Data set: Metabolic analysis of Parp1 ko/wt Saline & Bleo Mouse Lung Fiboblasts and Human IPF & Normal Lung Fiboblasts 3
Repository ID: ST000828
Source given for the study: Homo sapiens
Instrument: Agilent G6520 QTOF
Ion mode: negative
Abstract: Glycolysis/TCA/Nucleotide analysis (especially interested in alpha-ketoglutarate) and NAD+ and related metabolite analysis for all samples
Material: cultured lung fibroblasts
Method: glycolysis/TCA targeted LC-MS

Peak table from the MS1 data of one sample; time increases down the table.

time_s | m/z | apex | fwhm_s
348 | 357.930 | 7.0e2 | 10
348 | 215.161 | 6.9e2 | 22
348 | 329.144 | 6.5e2 | 30
349 | 263.047 | 7.9e2 | 11
349 | 265.147 | 6.6e2 | 55
350 | 183.005 | 9.1e2 | 13
350 | 187.095 | 6.6e2 | 10
350 | 205.087 | 6.4e2 | 14
350 | 327.228 | 5.7e2 | 14
351 | 150.041 | 1.5e3 | 43
351 | 166.074 | 8.0e2 | 24
351 | 136.892 | 6.5e2 | 55
351 | 180.999 | 5.8e2 | 7
352 | 262.059 | 1.0e3 | 5
352 | 244.137 | 7.7e2 | 21
352 | 509.283 | 6.5e2 | 20
352 | 271.085 | 5.8e2 | 15
353 | 339.034 | 7.6e2 | 27
353 | 246.072 | 6.8e2 | 23
353 | 296.134 | 6.8e2 | 15
353 | 376.140 | 6.1e2 | 27
354 | 1008.003 | 8.9e2 | 7
354 | 311.170 | 8.8e2 | 9
355 | 1062.016 | 1.1e3 | 218
355 | 347.009 | 9.9e2 | 40
355 | 969.002 | 8.1e2 | 48
355 | 134.045 | 6.8e2 | 34
355 | 357.928 | 6.4e2 | 6
355 | 152.932 | 6.1e2 | 5
355 | 909.056 | 5.8e2 | 75
355 | 593.975 | 5.6e2 | 15
356 | 208.070 | 1.1e3 | 64
356 | 166.077 | 1.0e3 | 16
356 | 274.051 | 6.8e2 | 28
356 | 225.079 | 6.1e2 | 6
357 | 344.137 | 1.0e3 | 8
358 | 242.076 | 7.0e2 | 17
358 | 383.144 | 6.6e2 | 22
358 | 136.893 | 5.8e2 | 11
359 | 299.002 | 9.2e2 | 21
359 | 262.059 | 7.6e2 | 14
359 | 190.012 | 6.5e2 | 12
359 | 449.325 | 5.6e2 | 34
361 | 305.019 | 1.0e3 | 8
361 | 277.019 | 7.4e2 | 7
361 | 118.972 | 6.3e2 | 12
362 | 305.025 | 9.1e2 | 8
362 | 262.054 | 7.3e2 | 13
363 | 149.046 | 1.1e3 | 29
363 | 211.062 | 5.9e2 | 12
363 | 267.159 | 5.7e2 | 14
363 | 249.971 | 5.7e2 | 9
364 | 121.036 | 9.8e2 | 11
364 | 269.244 | 9.7e2 | 13
364 | 174.994 | 6.4e2 | 7
365 | 248.040 | 1.1e3 | 26
365 | 298.998 | 8.3e2 | 12
365 | 884.005 | 6.4e2 | 66
365 | 390.148 | 6.2e2 | 9
366 | 345.086 | 6.4e2 | 14
367 | 203.211 | 7.2e2 | 42
367 | 311.167 | 7.1e2 | 7
367 | 177.040 | 6.6e2 | 27
367 | 253.137 | 6.0e2 | 7
368 | 294.180 | 6.6e2 | 6
369 | 208.933 | 7.1e2 | 41
369 | 283.085 | 6.0e2 | 20
369 | 181.004 | 5.6e2 | 17
370 | 166.076 | 1.2e3 | 20
370 | 151.049 | 1.0e3 | 24
370 | 150.933 | 9.7e2 | 51
370 | 171.101 | 8.6e2 | 25
370 | 482.291 | 6.0e2 | 9
371 | 303.236 | 1.0e3 | 10
371 | 208.935 | 6.9e2 | 14
371 | 329.149 | 6.8e2 | 19
371 | 187.102 | 6.4e2 | 18
372 | 379.086 | 8.6e2 | 34
372 | 223.021 | 7.7e2 | 18
372 | 269.236 | 6.7e2 | 9
372 | 158.124 | 6.0e2 | 12
372 | 469.942 | 5.7e2 | 54
374 | 274.049 | 8.6e2 | 10
374 | 277.018 | 7.2e2 | 12
374 | 242.176 | 6.6e2 | 20
375 | 311.168 | 8.0e2 | 27
376 | 263.050 | 1.2e3 | 61
376 | 138.018 | 9.4e2 | 15
377 | 1007.996 | 8.6e2 | 36
377 | 246.071 | 8.2e2 | 34
377 | 709.941 | 7.1e2 | 102
377 | 999.016 | 6.9e2 | 40
377 | 968.989 | 6.7e2 | 15
377 | 225.081 | 5.7e2 | 14
378 | 142.062 | 6.5e2 | 22
378 | 380.986 | 6.3e2 | 9
378 | 250.040 | 5.6e2 | 15
379 | 318.060 | 1.1e3 | 40
379 | 211.064 | 5.8e2 | 6
380 | 225.077 | 6.8e2 | 22
